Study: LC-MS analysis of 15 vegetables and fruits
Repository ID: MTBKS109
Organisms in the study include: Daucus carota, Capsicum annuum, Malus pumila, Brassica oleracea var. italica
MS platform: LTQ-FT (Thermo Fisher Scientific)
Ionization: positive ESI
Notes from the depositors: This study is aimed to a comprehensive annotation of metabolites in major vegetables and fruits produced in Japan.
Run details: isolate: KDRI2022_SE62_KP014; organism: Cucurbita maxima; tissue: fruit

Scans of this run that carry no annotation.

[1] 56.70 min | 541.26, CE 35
244.05   1802
247.97   837
267.15   1489
311.40   1143
347.15   927
379.52   1201
383.54   1561
387.35   790
444.48   792
460.01   1737
461.42   908
479.11   1240
495.37   782
508.71   1104
522.01   1035
523.35   10000
524.34   2551
533.60   730

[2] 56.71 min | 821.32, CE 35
263.10   954
583.18   806
603.03   533
604.22   687
627.17   2834
641.13   2507
649.28   1033
658.52   2698
659.20   10000
660.47   510
719.27   658
722.42   446
772.98   1440
777.35   452
788.57   657
789.30   4512
802.80   1713
803.74   1219

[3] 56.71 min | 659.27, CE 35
476.05   463
482.09   1066
508.15   2329
526.00   441
583.06   594
609.18   884
613.64   438
615.16   1445
627.14   10000
641.20   2957

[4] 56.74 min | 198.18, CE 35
68.81   4519
71.90   2311
78.94   2551
80.90   5762
82.85   10000
85.87   2080
92.91   4995
94.84   5503
96.82   9487
99.95   2651
106.91   5767
110.84   5254
113.96   3306
120.99   5601
124.99   2725
128.02   3440
135.04   2089
180.02   3345

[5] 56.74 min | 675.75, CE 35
266.95   1858
301.27   2106
361.15   4856
401.18   1118
511.43   1666
524.42   1345
537.71   1091
600.17   1490
624.89   1226
628.60   839
631.12   947
639.02   2788
639.63   1133
643.26   9585
653.82   1470
657.14   10000
657.82   1760
666.39   983

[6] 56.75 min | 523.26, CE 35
256.98   2561
275.15   7109
277.11   2412
339.44   2130
351.39   3462
389.12   2908
391.00   2213
416.95   2603
440.49   2676
450.19   1901
458.49   3921
461.31   6548
477.25   2159
480.78   2123
487.03   7256
489.47   2010
505.27   10000
506.89   2216

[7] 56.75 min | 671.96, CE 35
273.17   1399
428.44   1647
479.18   1603
486.55   2944
526.24   1337
575.41   2344
597.08   2196
612.56   1871
617.21   1421
621.26   5684
633.27   1851
635.91   2598
639.11   10000
653.29   3105
654.27   1604
658.83   7827
662.00   1537
662.63   3140

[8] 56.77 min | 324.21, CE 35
268.12   10000

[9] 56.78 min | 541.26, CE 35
241.16   2593
259.17   2668
263.23   1509
277.25   4036
300.97   1920
348.32   3237
351.46   1334
395.50   1696
449.32   2891
462.92   2229
465.40   1539
469.07   3076
495.32   1882
497.23   3027
510.60   2166
523.35   10000
524.42   4819
531.75   4443

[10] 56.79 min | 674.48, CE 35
333.13   2998
381.10   1635
420.71   2428
477.44   1398
524.13   3730
525.98   1379
600.50   1560
607.31   8672
616.56   2450
626.23   2043
630.18   1316
632.90   4690
639.08   918
641.62   2544
645.85   1620
648.23   1649
653.24   1072
656.22   10000

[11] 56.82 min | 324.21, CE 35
268.15   10000

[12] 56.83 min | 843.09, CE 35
274.14   1522
321.22   3154
455.05   3213
457.43   3369
461.58   3208
559.15   6909
593.50   4905
649.16   4905
769.85   7642
789.22   3960
798.36   1709
811.14   6719
812.34   10000
815.94   6807
823.90   4150

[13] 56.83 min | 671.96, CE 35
383.42   2261
409.34   2098
444.44   2078
509.41   1807
535.14   2620
567.20   3279
586.77   3167
610.07   2000
621.11   3840
622.42   2542
647.72   7393
650.42   1578
651.41   3840
653.30   10000
654.16   3062
655.33   2915
663.35   2544
665.78   2622

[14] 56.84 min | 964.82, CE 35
641.35   1401
886.67   2583
906.39   2145
909.30   10000
928.03   1826
946.64   2120
947.73   2496
950.18   1080
962.27   1399

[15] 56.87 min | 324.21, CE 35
268.14   10000

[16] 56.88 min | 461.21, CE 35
259.32   4348
275.17   2629
310.28   2859
313.15   3652
329.22   4324
341.22   2529
356.67   2198
359.05   3359
376.26   4797
393.16   4377
403.25   2262
407.26   5708
425.00   4917
429.16   10000
442.61   7822
443.22   8091
452.13   4658
453.15   2939

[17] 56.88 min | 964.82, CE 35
505.27   4001
641.28   5630
801.49   10000
918.09   6660
927.70   8218

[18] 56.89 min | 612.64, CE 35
291.37   2426
300.30   2083
328.64   2656
351.02   4451
354.92   2429
356.14   2350
359.20   1875
382.29   2549
410.06   1609
446.01   1742
498.85   2556
567.31   1650
569.70   4604
573.25   10000
576.28   8149
593.78   1412
595.01   6484
603.51   1995

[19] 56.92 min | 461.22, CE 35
156.92   2081
204.87   838
255.17   876
256.21   1538
269.34   1375
310.03   898
311.37   1334
322.93   814
363.22   1168
387.36   1798
398.07   809
401.39   1583
416.88   1610
420.03   2382
426.16   1377
443.21   10000
446.40   1085
461.17   3030

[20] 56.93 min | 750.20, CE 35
334.92   1472
439.21   1537
483.42   1969
552.28   1333
587.22   2798
593.39   1902
602.62   1092
621.20   2610
660.68   1029
701.74   1820
704.12   4060
709.59   1671
714.14   10000
718.33   1287
726.03   2798
727.14   2749
728.86   4524
731.34   2498

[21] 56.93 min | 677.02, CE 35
279.21   1355
381.30   1738
399.10   2080
420.24   1742
504.06   2517
507.45   1356
515.40   1570
555.14   4253
557.19   3684
574.27   2405
588.31   4175
590.55   1871
600.11   2266
601.82   2659
644.48   2639
645.12   3711
658.78   10000
677.11   2913

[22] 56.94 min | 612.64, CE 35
323.29   1230
329.01   1667
356.71   2073
373.60   2759
421.48   3604
433.18   1157
460.45   1978
481.26   1605
526.10   10000
528.94   1082
542.22   5669
549.34   1844
555.49   1309
567.17   1233
576.94   2439
582.71   2290
594.10   2174
595.52   1004

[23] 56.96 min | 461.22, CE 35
169.02   1421
195.05   2026
269.28   1366
270.97   1699
285.07   2213
299.14   1553
350.98   2117
369.12   1918
407.22   3516
408.05   2349
417.58   2219
438.72   2280
442.74   1598
443.35   10000
444.06   3152
450.78   7949
451.49   2793
461.03   3267

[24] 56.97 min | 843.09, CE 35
288.62   999
357.20   2186
401.09   1649
451.45   1067
552.17   1992
577.26   1530
679.94   1660
752.47   3240
781.15   803
783.91   805
785.20   1331
806.27   1924
810.15   2544
813.41   541
825.04   10000
828.81   869

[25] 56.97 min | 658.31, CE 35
223.03   1066
250.29   799
313.11   798
341.15   2776
359.31   1212
415.20   1425
442.28   3193
443.12   3364
457.92   743
460.93   10000
475.53   993
478.62   2094
495.56   673
577.15   834
607.98   1046
638.06   795
640.29   2725
641.07   1554

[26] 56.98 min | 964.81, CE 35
429.91   6860
481.57   6226
626.69   5215
657.21   5527
658.01   10000
683.05   8291
760.21   6206
784.20   3743
947.47   9468

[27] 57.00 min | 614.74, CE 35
221.11   4204
307.14   1351
311.19   3020
385.45   2634
448.70   1815
453.27   4441
456.29   1393
519.22   2343
527.62   1514
543.38   1693
553.36   1323
568.01   2163
568.69   3433
569.29   1633
585.86   2764
596.23   10000
597.27   7280
597.99   3464

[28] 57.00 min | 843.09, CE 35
391.14   6533
427.46   3416
577.47   2944
626.80   3418
663.12   5942
671.21   3162
681.16   3784
691.18   4993
697.48   5024
737.00   3586
766.88   3691
769.97   2288
771.55   1924
772.37   5479
806.58   3076
810.07   4675
822.20   10000
824.57   8984

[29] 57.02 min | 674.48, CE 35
254.14   781
306.19   1267
357.16   980
479.30   1409
507.38   1737
512.34   865
547.09   3521
565.39   865
585.15   2111
616.29   2350
624.33   2939
632.61   861
642.26   4895
654.28   1215
655.93   10000
656.53   909
657.28   2037
664.73   757

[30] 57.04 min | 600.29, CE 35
350.31   420
368.18   420
453.27   10000

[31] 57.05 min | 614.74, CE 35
327.30   1798
329.10   3159
330.24   1316
348.09   1471
366.04   2191
381.28   2040
435.40   1498
440.08   2252
513.53   2238
569.43   1949
571.13   1261
578.52   1724
579.21   1409
582.98   1172
591.92   1913
595.27   4922
596.16   3621
597.17   10000

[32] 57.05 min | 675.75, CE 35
224.99   596
281.95   623
455.87   826
460.25   906
471.45   552
495.16   641
506.25   1476
524.12   543
564.12   646
580.14   1063
615.41   1115
631.27   502
643.30   919
644.38   1288
651.52   757
657.03   10000
657.96   2365
659.77   983

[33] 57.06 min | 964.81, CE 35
564.09   4133
889.08   2479
914.27   1033
934.04   4380
946.26   10000
947.35   2382
950.94   6611

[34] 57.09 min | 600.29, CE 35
368.20   554
453.32   10000

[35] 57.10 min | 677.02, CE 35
377.63   2429
424.00   1656
429.10   2732
450.39   7578
477.43   1772
515.31   1830
553.11   2017
575.21   4604
613.72   1859
632.79   3008
636.15   2275
639.91   2362
641.19   3665
645.33   3267
657.34   2732
658.37   10000
659.18   2637
660.08   2189

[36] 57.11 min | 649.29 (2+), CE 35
345.16   737
434.40   481
461.36   417
478.12   836
492.22   849
496.28   493
526.19   1110
557.81   435
588.86   418
589.57   817
605.16   600
608.90   427
617.15   10000
631.00   2827

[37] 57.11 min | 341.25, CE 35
247.27   534
305.10   538
323.23   10000

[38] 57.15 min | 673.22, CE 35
352.39   3022
494.81   3984
511.41   2729
542.93   3762
545.96   4011
579.68   6597
591.34   6851
611.30   10000
614.19   3997
615.54   7271
632.12   4219
641.16   2659
641.99   2834
650.42   3728
654.76   9995
655.47   5801
657.69   5044
663.80   5923

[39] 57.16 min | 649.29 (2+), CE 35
287.26   612
313.19   1176
434.20   628
478.36   800
482.10   818
492.02   2382
494.38   401
496.15   1700
512.07   716
514.16   547
526.24   1630
575.35   623
589.14   577
599.14   2917
617.20   10000
631.09   6880
631.88   938

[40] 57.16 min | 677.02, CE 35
450.56   1339
461.42   1149
508.10   1886
514.71   2939
518.21   1003
522.14   1021
524.26   4531
529.09   1239
538.29   1113
542.44   1163
554.35   2145
613.27   973
630.69   1757
641.04   2502
645.18   3608
646.60   2216
657.24   1605
658.97   10000

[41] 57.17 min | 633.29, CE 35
478.18   411
510.20   1030
601.29   10000

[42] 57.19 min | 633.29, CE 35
510.16   1102
601.30   10000

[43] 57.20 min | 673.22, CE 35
229.25   1525
269.19   2024
403.12   1511
409.10   1141
493.24   1575
543.33   1053
551.46   1753
565.53   1895
589.34   2441
596.88   1212
623.37   1317
634.06   2786
635.00   2178
637.08   6865
640.25   2744
641.33   10000
643.26   1757
655.17   8345

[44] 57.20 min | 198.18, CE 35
66.87   1821
68.90   5566
71.91   1703
80.88   5312
82.95   9351
85.84   2139
92.78   4270
94.94   4426
96.74   10000
99.86   4468
106.99   7158
108.92   2366
110.92   3826
113.89   4827
121.00   5659
124.99   2051
128.06   2524
180.00   3333

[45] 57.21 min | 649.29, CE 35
269.38   808
312.98   1154
344.73   887
361.76   440
434.37   688
486.86   546
492.16   1689
496.32   570
510.42   628
512.27   595
525.98   1240
526.62   1159
573.36   942
589.26   485
599.25   1708
602.98   602
617.29   10000
631.16   5127

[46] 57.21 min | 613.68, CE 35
240.10   1592
269.88   2242
309.27   1503
329.20   2524
347.13   2783
355.21   2123
358.30   1168
441.43   1583
449.50   1202
467.21   1306
474.61   1268
484.23   5376
538.94   2220
551.43   2808
555.22   1350
576.46   1635
577.90   2983
595.22   10000

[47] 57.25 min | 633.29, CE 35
478.22   626
601.20   10000

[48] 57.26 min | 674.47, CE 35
223.31   2085
267.15   2432
386.08   2330
392.56   3125
426.42   1141
427.24   3142
494.23   1133
549.37   6055
567.78   2778
612.50   1221
615.39   2944
624.03   2030
626.04   1220
628.03   1632
638.35   4666
642.11   10000
656.04   6934
657.20   1803

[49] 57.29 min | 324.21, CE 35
268.15   10000

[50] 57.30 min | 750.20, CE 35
285.88   3118
383.21   2255
587.52   5518
598.98   3450
611.46   6475
616.09   2661
622.88   1893
623.75   2659
658.47   5923
663.76   2788
675.27   5483
689.62   3252
690.28   7886
706.76   3821
717.46   3206
719.30   10000
731.22   4292
732.00   4609

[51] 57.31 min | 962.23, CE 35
637.47   2346
889.80   5122
911.82   2847
929.64   3313
944.69   10000

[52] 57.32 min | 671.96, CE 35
269.32   2048
282.26   2480
523.55   2172
531.41   1729
532.30   595
544.84   1399
574.63   1367
583.74   1246
590.50   664
594.09   1321
636.08   1835
639.39   4382
640.36   1648
651.53   794
652.81   10000
653.79   7612
654.64   1697
662.46   1362

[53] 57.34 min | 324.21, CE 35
268.09   10000

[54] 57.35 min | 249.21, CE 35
100.85   544
114.90   4048
116.93   1102
172.96   10000
174.93   551
193.07   489
203.09   464
231.04   1660

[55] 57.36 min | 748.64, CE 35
490.17   2144
509.32   2637
585.61   1328
586.21   1188
593.13   1664
639.70   4016
641.82   1421
649.42   2352
667.15   5454
669.34   1509
674.37   1880
681.33   10000
702.45   797
705.28   4890
712.48   5063
716.01   1509
716.99   3396
729.90   2435

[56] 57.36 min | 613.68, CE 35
266.80   2058
307.46   2056
410.93   3193
420.21   2107
425.56   1530
481.17   1512
497.35   2539
523.80   1577
538.03   1818
541.23   2622
553.33   1967
567.46   2009
577.03   2200
581.29   1433
594.94   10000
596.23   6079
599.05   3696
605.11   1978

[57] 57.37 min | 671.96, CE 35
320.59   3599
324.00   3892
353.03   2178
365.23   3293
446.53   6968
509.87   3699
524.20   3252
558.28   3086
590.23   5806
590.92   4805
633.74   2291
639.23   9043
644.40   2417
650.99   3025
653.18   10000
653.94   8774
654.67   3875
664.03   5508

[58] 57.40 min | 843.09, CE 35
301.33   8931
364.18   2927
453.20   10000
509.34   6729
630.13   2737
653.27   9028
658.49   3250
726.56   7466
787.71   6880
792.84   5171
806.10   5688
824.51   7158
825.67   4431
828.03   2742

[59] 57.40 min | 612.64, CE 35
202.94   1790
285.31   1259
353.44   1509
356.16   1571
388.53   2242
450.32   2162
452.67   2036
481.05   1763
482.21   2183
485.21   1124
516.39   1854
544.06   2644
555.31   1130
576.06   1676
584.10   1836
594.24   10000
595.22   6191
597.12   2168

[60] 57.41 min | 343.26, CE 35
221.04   770
325.13   10000

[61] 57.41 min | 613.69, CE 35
281.09   1523
325.10   2028
369.49   3584
393.20   3203
396.29   3328
450.88   1384
484.20   1759
485.09   1799
523.61   2025
555.39   2482
556.41   1825
570.41   1747
577.17   4263
584.05   3708
585.44   1742
595.32   10000
601.19   1576
604.93   4216

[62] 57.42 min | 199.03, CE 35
68.86   5698
78.82   3157
80.91   4841
82.83   9624
83.93   3096
92.95   5449
94.94   4607
96.95   10000
106.96   6260
110.42   2881
111.06   4443
113.96   2725
120.97   3887
138.98   2642
157.87   7642
163.10   3564
180.32   3345
181.12   5684

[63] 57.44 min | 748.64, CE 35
299.17   1849
403.33   5815
462.39   2781
505.43   2788
520.93   4905
566.71   4749
568.53   2301
627.42   6172
638.57   2913
661.05   2336
685.09   5645
688.00   10000
691.06   2344
694.15   2766
706.85   2576
712.09   2927
730.39   3350
748.90   1892

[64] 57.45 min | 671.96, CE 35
221.08   2034
373.14   2455
380.78   3088
426.34   1172
508.79   1266
510.08   1708
522.77   1389
542.13   2026
547.03   2561
553.12   1209
609.63   3430
626.52   1406
639.04   6606
640.15   4246
648.25   1217
653.02   10000
654.34   4080
657.11   2345

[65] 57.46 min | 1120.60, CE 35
697.33   10000
698.38   5034
810.26   2209
990.03   2142
997.22   1858
1001.78   2356
1065.76   2229
1068.16   2781
1070.44   1815
1081.23   1583
1087.28   7080
1091.43   1780
1092.29   3755
1094.58   4956
1097.14   4795
1101.76   8335
1102.45   1942
1104.21   3555

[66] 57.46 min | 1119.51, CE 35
674.37   1824
697.27   8110
698.44   4202
810.41   7695
841.04   3479
981.87   1980
1024.49   4426
1041.92   3188
1052.43   2125
1067.81   3252
1083.51   6201
1084.24   3545
1086.58   10000
1087.30   1412
1091.00   4221
1094.15   5674
1095.81   1978
1101.81   1741

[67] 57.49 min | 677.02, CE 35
203.10   1487
429.50   1433
496.03   1754
497.49   2922
522.02   1748
541.99   1688
553.07   4731
577.11   1637
612.07   1777
617.36   2566
631.38   2013
632.23   4080
640.43   1908
643.56   3064
647.34   3140
648.42   1432
658.10   8359
659.18   10000

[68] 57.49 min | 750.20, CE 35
268.38   2098
283.35   1344
313.04   1387
360.11   1061
360.89   2905
548.85   967
559.44   968
572.55   3801
576.21   2385
616.75   2078
642.75   729
704.51   1345
706.40   10000
711.31   3386
731.43   5991
733.38   962
749.80   1060

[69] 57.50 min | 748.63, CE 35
421.95   2949
459.43   1028
522.19   1995
550.38   739
559.64   6978
576.93   1041
600.19   5044
649.54   4365
664.75   2437
667.19   1910
676.30   1858
702.21   2350
706.51   2681
712.29   2500
716.23   894
729.95   10000
730.79   4155

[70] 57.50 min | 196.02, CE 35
88.84   1229
94.88   1370
134.07   993
135.50   1120
138.01   1212
138.96   6772
149.27   1600
150.20   992
151.95   1504
154.32   3220
154.92   10000
160.93   959
167.97   1608
175.39   2012
177.98   7729
179.05   1235
181.05   2004
184.10   887

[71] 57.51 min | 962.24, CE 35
654.92   10000
765.43   6870
800.73   4211
925.19   7031
930.09   8276
943.91   6406
944.71   3528

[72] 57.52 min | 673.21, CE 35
205.17   502
253.40   646
284.90   801
288.09   794
297.12   937
343.29   518
370.93   682
427.47   493
461.80   1332
493.14   618
510.34   688
615.18   806
631.35   711
636.91   1115
641.43   6714
649.54   2128
655.16   10000
663.95   2605

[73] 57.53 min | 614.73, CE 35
209.85   1652
221.01   2061
301.15   1735
303.31   2229
305.29   3140
310.22   1453
357.44   1890
414.44   2047
434.19   1562
484.44   1783
519.20   1245
527.77   1564
559.69   5430
570.25   1382
575.16   3552
578.44   1613
596.41   5049
597.21   10000

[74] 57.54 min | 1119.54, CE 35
391.04   947
582.38   637
585.26   704
697.28   9180
698.31   1304
810.51   2096
812.23   735
955.97   628
1048.30   735
1052.12   933
1058.99   983
1086.77   4614
1097.24   2313
1098.51   1761
1101.50   10000
1102.28   845
1103.51   2869
1105.56   1627
